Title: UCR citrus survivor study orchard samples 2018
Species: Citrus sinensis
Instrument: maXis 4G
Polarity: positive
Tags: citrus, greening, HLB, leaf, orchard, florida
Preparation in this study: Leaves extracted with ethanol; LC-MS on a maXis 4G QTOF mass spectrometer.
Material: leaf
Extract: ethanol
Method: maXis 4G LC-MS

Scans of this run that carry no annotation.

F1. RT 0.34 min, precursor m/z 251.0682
strong (>30%): 251.0652
medium (5-30%): 93.0578 120.0244 120.0810 135.0184 149.0477 150.0906 159.1169 187.0273 188.0510 230.0760 234.0815
weak (<5%): 81.0327 106.0498 106.0741 124.0368 191.0141 233.1113

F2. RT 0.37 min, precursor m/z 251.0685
strong (>30%): 251.0695
medium (5-30%): 105.0329 197.0561 204.0898
weak (<5%): 86.0592 98.0623 132.0337 143.0354 144.1014 157.0420 178.9879 188.0509 190.0060 208.1231 216.0359 224.0399 232.0274 233.0778

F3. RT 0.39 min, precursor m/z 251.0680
strong (>30%): 251.0688
weak (<5%): 97.0215 105.0331 127.0422 138.0584 145.0479 152.9904 153.0222 155.0799 156.1113 168.0686 186.0246 188.0597 195.0624 200.1215 204.0839 234.1528 248.0470

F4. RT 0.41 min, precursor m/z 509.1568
strong (>30%): 251.0679 281.0782
medium (5-30%): 177.0530 227.0888 245.1190 252.0701 265.0822 265.1581 282.0820 289.0880 299.0921 300.0954
weak (<5%): 86.0970 136.0593 229.0843 260.0999 267.0985 300.1359

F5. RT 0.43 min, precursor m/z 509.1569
strong (>30%): 251.0684 281.0785
medium (5-30%): 177.0536 229.0856 245.1202 252.0717 265.0842 265.1528 268.1054 269.0772 282.0808 289.0885 299.0887
weak (<5%): 145.0274 260.0995 300.0891 310.0620 327.1578

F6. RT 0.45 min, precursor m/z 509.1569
strong (>30%): 251.0680 281.0788
medium (5-30%): 113.0366 136.0623 177.0533 229.0866 245.1175 265.0840 265.1500 268.1061 269.0796 282.0819 289.0911 299.0900 327.1604
weak (<5%): 145.0305 261.0988 266.0905

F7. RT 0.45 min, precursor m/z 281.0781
strong (>30%): 145.0500 163.0575 281.0778
medium (5-30%): 85.0298 91.0365 109.0267 120.0753 127.0389 151.0801 152.0564 163.0236 175.0473 182.0825 208.0348 230.9055 247.0768 258.7391 279.0889

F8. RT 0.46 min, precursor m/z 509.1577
strong (>30%): 251.0686 281.0782
medium (5-30%): 177.0541 229.0869 245.1190 252.0734 265.0859 265.1560 268.1044 269.0806 282.0813 289.0898 299.0905 327.1635
weak (<5%): 127.0355 178.0608 267.1090 300.0926

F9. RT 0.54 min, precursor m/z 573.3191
strong (>30%): 345.2418
medium (5-30%): 81.0305 125.0581 183.0979 229.0872 243.1715 244.1745 305.0618 311.0734 327.1622 346.2439 349.1406 571.1586
weak (<5%): 203.1792 245.0328 251.0691 259.0974 289.0910

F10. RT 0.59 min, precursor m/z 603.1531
strong (>30%): 289.0899
medium (5-30%): 203.0521 290.0920 345.2412 349.1443
weak (<5%): 81.0322 127.0365 185.0420 229.0881 243.1745 259.0958 271.0915 281.0808 287.1089 291.0961 327.1600 337.0540 346.2396

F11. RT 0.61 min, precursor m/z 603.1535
strong (>30%): 289.0900
medium (5-30%): 127.0360 163.1484 203.0518 243.1722 290.0939 327.1575 345.2399
weak (<5%): 125.0593 145.0477 185.0424 229.0871 284.1426 291.0979 337.0591 339.1056 346.2489 349.1406

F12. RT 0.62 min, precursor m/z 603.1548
strong (>30%): 289.0895
medium (5-30%): 125.0592 203.0532 290.0925 327.1613 337.0533 345.2403 346.2461 349.1378
weak (<5%): 81.0317 127.0370 160.0600 185.0426 229.0850 243.1706 281.0784 287.1109 336.1227

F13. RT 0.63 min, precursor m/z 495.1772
strong (>30%): 229.0858 251.0689 265.0835 267.0983
medium (5-30%): 177.0540 230.0883 252.0705 265.1542 266.0886 267.0429 269.0769
weak (<5%): 120.0825 159.0461 175.0390 187.0396 188.0733 231.1022 268.1009

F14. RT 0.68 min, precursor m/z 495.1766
strong (>30%): 251.0677 265.0838 267.0985
medium (5-30%): 177.0553 229.0866 252.0723 265.1546 266.0880 267.0442 268.1049 269.0766 285.1055
weak (<5%): 160.0769 211.0964 248.1264 259.0990 270.0819 493.1361

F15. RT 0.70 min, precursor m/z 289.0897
strong (>30%): 229.0856 230.0894 251.0692 275.0739 289.0921
medium (5-30%): 185.0592 187.0385 203.0545 213.0544 231.1251 239.0172 243.0540 257.0615 266.0779 267.0760 269.0806 277.0842 287.1020

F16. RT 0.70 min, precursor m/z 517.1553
strong (>30%): 259.0960 289.0905 517.1519
medium (5-30%): 188.0715 205.0474 205.0953 217.0459 229.0509 229.0840 243.0606 243.1004 245.1203 260.1007 287.0753 287.1109 290.0927 355.1007 515.1365

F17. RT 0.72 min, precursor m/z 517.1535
strong (>30%): 259.0974 517.1522
medium (5-30%): 188.0697 205.0977 217.0480 229.0527 229.0849 243.0492 243.1014 244.0989 260.0995 287.0732 287.1081 289.0880 355.0981 515.1349
weak (<5%): 177.0523 205.0514

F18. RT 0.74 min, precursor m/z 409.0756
strong (>30%): 233.0290 407.1513 409.0730
medium (5-30%): 120.0804 145.0284 149.0572 159.0405 166.0860 167.0866 175.0438 177.0539 181.0776 185.0416 199.0331 229.0843 234.0450 245.1175 254.9967

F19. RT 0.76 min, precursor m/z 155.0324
strong (>30%): 137.0232 155.0335
medium (5-30%): 91.0551 93.0709 97.0634 107.0494 109.0925 138.0273 138.1038 145.0098 146.0298 151.0363 153.0314
weak (<5%): 84.9267

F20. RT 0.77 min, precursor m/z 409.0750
strong (>30%): 105.0317 120.0796 145.0287 166.0853 185.0442 199.0355 229.0852 233.0293 323.0919 407.1144 407.1564 409.0763
medium (5-30%): 127.0379 141.0198 177.0464 250.0566 257.0153 363.1033

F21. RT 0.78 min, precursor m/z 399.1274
strong (>30%): 177.0532 399.1310
medium (5-30%): 105.0296 145.0292 153.0534 163.0580 179.0003 190.0981 201.0126 225.0890 233.0116 235.1109 236.0876 266.0674 281.0657 373.0489 377.1311 397.1079

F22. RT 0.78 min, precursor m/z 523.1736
strong (>30%): 188.0715 205.0979 265.0817 265.1569 267.0969 281.0764
medium (5-30%): 105.0327 145.0269 146.0604 177.0554 189.0788 229.0878 245.1150 259.0950 263.1112 266.0917 289.0831 299.0927

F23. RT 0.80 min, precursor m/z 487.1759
strong (>30%): 259.0970
medium (5-30%): 189.0544 229.0486 229.0874 243.1009 245.1162 260.1015
weak (<5%): 120.0811 166.0855 187.0427 201.0537 205.0493 213.0541 217.0500 230.0893 244.1060 261.1013 485.1204

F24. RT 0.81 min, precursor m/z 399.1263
strong (>30%): 177.0551 399.1231
medium (5-30%): 85.0276 105.0318 131.0879 145.0286 147.0425 150.0901 181.0507 204.0630 218.0832 229.0841 235.1139 260.1284 272.0646 301.0719 397.0733 397.1519

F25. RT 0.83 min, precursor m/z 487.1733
strong (>30%): 259.0962
medium (5-30%): 189.0550 229.0862 243.1018 245.1147 260.0995
weak (<5%): 120.0819 177.0545 201.0563 205.0492 217.0504 227.0685 229.0476 230.0896 244.0712 244.1072 261.0593 261.1037

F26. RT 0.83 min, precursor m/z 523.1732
strong (>30%): 188.0711 265.0865 281.0793
medium (5-30%): 146.0592 151.0382 159.0932 177.0525 205.0963 229.0891 245.1115 259.0963 260.1000 265.1568 266.0856 267.0973 289.0860 299.0866 311.0666

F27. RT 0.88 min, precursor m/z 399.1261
strong (>30%): 105.0334 145.0287 177.0558 229.0846 399.1258
medium (5-30%): 145.0523 149.0557 150.0926 163.0592 189.0470 221.0093 235.1171 280.0841 281.0832 379.1851 386.1177 397.0814 397.2028

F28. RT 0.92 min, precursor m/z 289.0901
strong (>30%): 229.0867 251.0673 275.0753 289.0914
medium (5-30%): 202.0839 203.0520 214.0564 230.0928 230.1137 231.0943 243.0498 248.0629 257.0612 266.0690 267.0047 269.0763 285.0086 285.0440

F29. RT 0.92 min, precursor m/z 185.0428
strong (>30%): 161.0379 185.0435
medium (5-30%): 99.0379 113.0672 117.9783 128.0605 129.0684 134.0204 140.0437 142.9598 143.9556 144.0026 152.0297 155.0806 163.9659 170.0417 171.0369 179.0451

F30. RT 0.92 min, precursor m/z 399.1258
strong (>30%): 177.0541 399.1298
medium (5-30%): 105.0330 145.0315 160.9870 229.0940 239.0190 249.1415 259.0943 272.1310 281.0826 307.1649 349.0571 361.1766 386.1042 389.0420 395.1097 397.0804

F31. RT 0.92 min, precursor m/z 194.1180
strong (>30%): 170.0387 194.1190
medium (5-30%): 98.9733 147.0453 151.0545 152.0312 153.0527 155.0972 161.0371 179.0506 181.0653 187.0052
weak (<5%): 119.0164 129.0551 139.0034 165.0694 169.0311 182.0521

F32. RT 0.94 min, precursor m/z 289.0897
strong (>30%): 229.0857 251.0696 275.0738 289.0887
medium (5-30%): 145.0609 168.0597 175.0381 185.0981 187.0399 200.0731 202.0882 230.0977 232.1022 243.0420 266.0723 269.0811 282.1727 285.0155

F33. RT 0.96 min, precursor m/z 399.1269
strong (>30%): 177.0552 399.1272
medium (5-30%): 105.0358 136.0424 145.0291 145.0522 158.9972 190.0900 229.0880 235.1177 307.1625 397.0768 397.1689
weak (<5%): 85.0253 101.0600 235.0817 275.1212 337.0577

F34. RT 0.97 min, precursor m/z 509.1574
strong (>30%): 251.0693 281.0799
medium (5-30%): 177.0527 252.0709 265.0832 265.1577 269.0794 282.0832 299.0912
weak (<5%): 125.0557 171.0647 225.0755 227.0890 229.0881 267.1011 270.0818 300.0907 345.2406

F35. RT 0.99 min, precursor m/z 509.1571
strong (>30%): 251.0690 281.0790
medium (5-30%): 177.0550 252.0718 265.0839 265.1570 269.0779 282.0819 299.0883
weak (<5%): 125.0579 185.0413 229.0835 243.0955 260.1007 266.0867 267.0984 300.0914 345.2401

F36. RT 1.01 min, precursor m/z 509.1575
strong (>30%): 251.0684 281.0783
medium (5-30%): 177.0550 227.0906 252.0740 265.0844 265.1595 269.0794 282.0821 299.0878 300.0921
weak (<5%): 145.0274 167.0714 185.0426 229.0847 267.0975 283.0850 345.2415

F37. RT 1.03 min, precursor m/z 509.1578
strong (>30%): 251.0682 281.0798
medium (5-30%): 177.0559 185.0451 252.0698 265.0838 265.1579 269.0776 282.0850 299.0887 345.2414
weak (<5%): 105.0320 181.0838 188.0748 225.0777 245.1249 280.1321 300.0909

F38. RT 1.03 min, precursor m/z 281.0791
strong (>30%): 281.0805
medium (5-30%): 81.0338 84.0521 121.0355 129.0149 139.0397 156.0866 158.0267 159.0425 163.0656 177.0943 218.9524 229.0906 237.0046 247.0772 249.0721 257.0861 258.0331

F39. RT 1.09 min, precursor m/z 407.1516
strong (>30%): 407.1526
medium (5-30%): 105.0322 177.0554 199.0407 229.0848 233.0232 405.1038 405.1644
weak (<5%): 127.0376 145.0289 146.0540 162.0525 167.0767 178.0628 215.0169 267.0302 276.9966 331.0428

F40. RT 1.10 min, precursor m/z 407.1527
strong (>30%): 407.1530
medium (5-30%): 177.0529 199.0373
weak (<5%): 87.0095 105.0310 127.0410 133.0239 145.0288 145.0482 148.0621 229.0843 233.0308 340.9961 372.1171 379.0089 387.1219 405.1122 405.1683

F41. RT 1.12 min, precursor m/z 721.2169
strong (>30%): 407.1526
medium (5-30%): 177.0550 337.0538 408.1573 409.0743
weak (<5%): 127.0374 145.0291 163.0619 199.0367 233.0262 251.0679 265.0873 267.0992 404.1467 405.1457 405.1722 407.0753 409.1592

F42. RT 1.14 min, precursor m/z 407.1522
strong (>30%): 177.0541 407.1553
medium (5-30%): 116.0696 121.0622 127.0398 145.0285 160.0763 165.0670 182.0423 204.0636 229.0866 230.0912 230.9870 233.0237 255.0840 337.1052 405.1334 405.1709

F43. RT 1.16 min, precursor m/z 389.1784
strong (>30%): 145.0281 177.0546 389.1785
medium (5-30%): 117.0338 149.0586 178.0587 207.0671 387.0880 387.1615
weak (<5%): 127.0389 134.0381 140.0326 147.0397 159.0327 179.0619 187.0801 205.1054 387.1251

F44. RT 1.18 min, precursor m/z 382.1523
strong (>30%): 202.0860 220.0976 380.1700 382.1511
medium (5-30%): 203.0886 218.1178 221.1017 252.0724 313.1447 362.2530
weak (<5%): 90.0556 155.0305 173.0223 174.0582 174.0922 200.1097 219.1229 380.2661

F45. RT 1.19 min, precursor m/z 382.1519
strong (>30%): 202.0865 218.1175 220.1168 252.0724 380.1700 382.1500
medium (5-30%): 90.0540 162.0758 174.0926 177.0553 184.0945 185.1156 188.0556 200.1080 220.0611 221.1006 313.1476 362.2556

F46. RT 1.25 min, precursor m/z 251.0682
strong (>30%): 251.0680
medium (5-30%): 85.0284 86.0315 97.0282 113.0604 122.8307 127.0380 128.0459 130.0329 132.9814 144.1015 146.0569 163.0410 177.0614 188.0728 190.0472 221.0625 227.0557

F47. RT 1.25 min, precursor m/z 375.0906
strong (>30%): 289.0529 373.1123 375.0923
medium (5-30%): 245.0616 290.0569 329.1229 373.1844
weak (<5%): 127.0367 137.0597 147.0436 151.0385 177.0554 199.0618 203.0569 213.0716 227.0520 291.0556 360.2322

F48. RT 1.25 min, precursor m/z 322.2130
strong (>30%): 162.0556 177.0545 322.2147
medium (5-30%): 145.0285 145.0485 146.1634 149.0597 163.0612 178.0573 281.0751 305.1869
weak (<5%): 117.0361 127.0391 163.1318 248.1331 282.0890 299.0906 320.1754

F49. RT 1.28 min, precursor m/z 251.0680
strong (>30%): 251.0687
medium (5-30%): 97.0292 129.0536 145.0658 149.0616 176.0666 177.0541 195.0659 197.0606 204.0711 205.0751 207.0861 233.0803 236.0640 249.1246
weak (<5%): 114.1031 119.0855 156.0800

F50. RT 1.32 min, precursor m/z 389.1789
strong (>30%): 145.0288 177.0549 389.1800
medium (5-30%): 117.0322 149.0592 178.0584 207.0659 387.1644
weak (<5%): 134.0366 146.0309 150.0626 151.0757 169.0873 175.0404 179.0628 207.1379 225.1468 303.1049

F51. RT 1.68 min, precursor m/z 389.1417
strong (>30%): 175.0383 207.0659 303.1045 387.1633 389.1443
medium (5-30%): 85.0279 123.1155 147.0443 177.0539 207.1380 208.0666 209.1510 225.1512 369.1189
weak (<5%): 109.0275 125.0965 147.1173 227.1677

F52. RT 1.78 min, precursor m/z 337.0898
strong (>30%): 178.0502 337.0916
medium (5-30%): 117.0349 119.0489 132.0450 147.0448 177.0550 185.0435 207.0654 317.0577 335.2149
weak (<5%): 166.0849 176.0386 176.0583 234.0254 241.0320 241.1112 335.1313

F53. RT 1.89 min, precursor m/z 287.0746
strong (>30%): 229.0842 287.0758
medium (5-30%): 132.0984 137.0615 163.0600 165.0666 188.0711 201.0038 207.0649 218.0811 219.0162 239.0749 243.1136 245.0809 247.2108 266.0709 272.1279 275.0800

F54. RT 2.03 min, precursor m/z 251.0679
strong (>30%): 251.0676
medium (5-30%): 115.0557 120.0792 145.1024 160.0821 169.0716 171.0790 175.0763 185.0598 188.0792 189.0858 200.0731 203.0723 206.0822 217.0867 232.1015 233.1151 249.1129

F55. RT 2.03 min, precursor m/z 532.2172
strong (>30%): 137.0582 145.0284 160.0964 175.0388 177.0543 201.0548 207.0661 259.0937 355.1179 532.2198
medium (5-30%): 102.0530 127.0372 147.0437 164.0470 179.0693 223.0773 325.1099 529.1862

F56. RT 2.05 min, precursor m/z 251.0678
strong (>30%): 251.0674
medium (5-30%): 93.0696 107.0862 120.0802 121.0274 128.0636 145.1004 146.0624 159.0798 177.0521 187.0665 188.0786 189.0919 190.0933 206.0810 207.0997 242.0807 249.1143

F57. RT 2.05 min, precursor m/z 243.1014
strong (>30%): 131.0483 189.0543 243.1030
medium (5-30%): 117.0706 132.0527 145.0661 159.0429 173.0590 175.0388 187.0393 190.0590 201.0522 225.1477 229.0879 231.0899
weak (<5%): 187.0749 207.1365 228.0772

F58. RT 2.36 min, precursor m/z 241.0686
strong (>30%): 131.0492 181.0476 187.0396 189.0538 241.0700
medium (5-30%): 121.0274 121.0622 128.0633 153.0490 155.0885 159.0450 159.0643 173.0627 175.0392 191.0009 201.0579 220.0288 229.0357

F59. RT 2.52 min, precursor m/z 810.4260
strong (>30%): 484.2169 810.4248
medium (5-30%): 249.1107 347.0753 348.2767 485.2199
weak (<5%): 137.0596 175.0391 177.0551 207.0647 213.0666 267.1208 334.1844 456.2203 462.2311 486.2194 794.4330 807.1885

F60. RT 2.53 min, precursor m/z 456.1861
strong (>30%): 229.0861
medium (5-30%): 131.0489 133.1009 145.0520 148.0756 175.0372 190.0863 191.1442 193.0516 211.0978 230.0902
weak (<5%): 97.0277 147.0433 208.0971 209.1535 257.0779 298.1455 334.1360

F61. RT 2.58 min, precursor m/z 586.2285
strong (>30%): 207.0656 218.1181 380.1703 586.2294
medium (5-30%): 119.0496 147.0432 174.0915 175.0389 200.1076 208.0675 219.1200 228.1018 381.1743 382.1785
weak (<5%): 176.0431 177.0572 327.1580 336.1420

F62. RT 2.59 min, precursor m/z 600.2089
strong (>30%): 232.0969 600.2087
medium (5-30%): 146.0593 189.0785 190.0847 207.0665 233.1003 264.1243 265.1284 274.0712 394.1524
weak (<5%): 120.0806 175.0393 204.1380 220.0962 234.1122 395.1578 474.2021

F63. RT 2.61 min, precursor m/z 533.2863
strong (>30%): 207.0654 533.2863
medium (5-30%): 147.0444 175.0389 208.0703 369.1195
weak (<5%): 119.0485 148.0477 157.0372 160.0744 176.0431 177.0552 201.0542 325.1032 337.1065 351.1079 355.1170 370.1172

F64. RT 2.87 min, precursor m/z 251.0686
strong (>30%): 251.0695
medium (5-30%): 79.0506 87.0420 98.9762 118.0749 123.1192 136.1144 145.0255 145.1003 152.0841 171.0899 191.0697 197.0046 206.0633 206.1187 235.1690 247.0594 249.1151

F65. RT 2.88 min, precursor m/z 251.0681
strong (>30%): 251.0694
medium (5-30%): 97.0273 113.0645 136.0704 136.1063 148.1261 155.0488 156.0742 166.0891 179.0727 183.0866 187.0729 202.1102 205.1703 217.0057 220.1127 222.1934 233.0859

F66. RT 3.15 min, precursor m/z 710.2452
strong (>30%): 153.0550 207.0648 468.1310 500.1566
medium (5-30%): 137.0598 151.0761 167.0702 175.0360 177.0537 201.0512 208.0697 251.0670 265.0875 337.1058 353.1039 355.1160 383.1156 530.1652

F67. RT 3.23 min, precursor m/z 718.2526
strong (>30%): 131.0491 137.0605 151.0402 163.0756 167.0699 177.0550 181.0494 191.0705 207.0662 209.0810 210.0856 263.0895 325.1067 355.1171 387.1444 388.1488 417.1535
medium (5-30%): 175.0392

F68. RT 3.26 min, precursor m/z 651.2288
strong (>30%): 137.0593 385.1301 471.1531
medium (5-30%): 138.0634 167.0713 177.0553 201.0559 205.0492 207.0659 223.0619 231.0657 325.1057 332.0532 347.0791 355.1172 367.1169 386.1328 472.1542

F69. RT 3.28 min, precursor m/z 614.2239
strong (>30%): 207.0654 228.1023 246.1118 614.2246
medium (5-30%): 119.0486 147.0453 162.0547 167.0723 174.0549 175.0387 177.0537 186.0540 208.0689 229.1049 247.1153 303.0830 369.1175 408.1656

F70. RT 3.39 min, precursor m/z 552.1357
strong (>30%): 167.0704 207.0662 289.0572 304.0808 552.1383
medium (5-30%): 162.0536 163.0618 168.0755 175.0376 175.0746 177.0548 208.0688 215.0563 243.0529 271.0479 305.0882 327.1648 549.2936

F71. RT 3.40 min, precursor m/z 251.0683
strong (>30%): 251.0675
medium (5-30%): 78.9163 80.0237 91.0504 105.0330 111.0084 111.0806 120.0414 121.0979 122.0660 161.0365 164.9824 195.0617 206.0796 232.0708 237.0593

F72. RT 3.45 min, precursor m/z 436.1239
strong (>30%): 274.0712 436.1249
medium (5-30%): 231.0512 275.0739
weak (<5%): 177.0549 181.1081 189.0547 203.0535 205.0871 230.0398 232.0574 256.0555 259.0498 272.0868 273.1494 274.1487 276.0757 292.1662

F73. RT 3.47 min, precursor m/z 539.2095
strong (>30%): 453.1718 539.2089
medium (5-30%): 281.0788 435.1640 454.1758
weak (<5%): 137.0603 177.0546 187.1094 207.0688 284.0915 393.1512 436.1690 450.1747 455.1743 459.2741 537.1944 537.2248 537.2727

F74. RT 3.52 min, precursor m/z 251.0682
strong (>30%): 251.0693
medium (5-30%): 86.0312 166.0837 167.0702 185.0661 190.0869 191.0657 248.0651
weak (<5%): 105.0717 116.0601 121.0226 153.0110 158.0780 172.0751 233.1152 234.1069 234.1485 240.0266
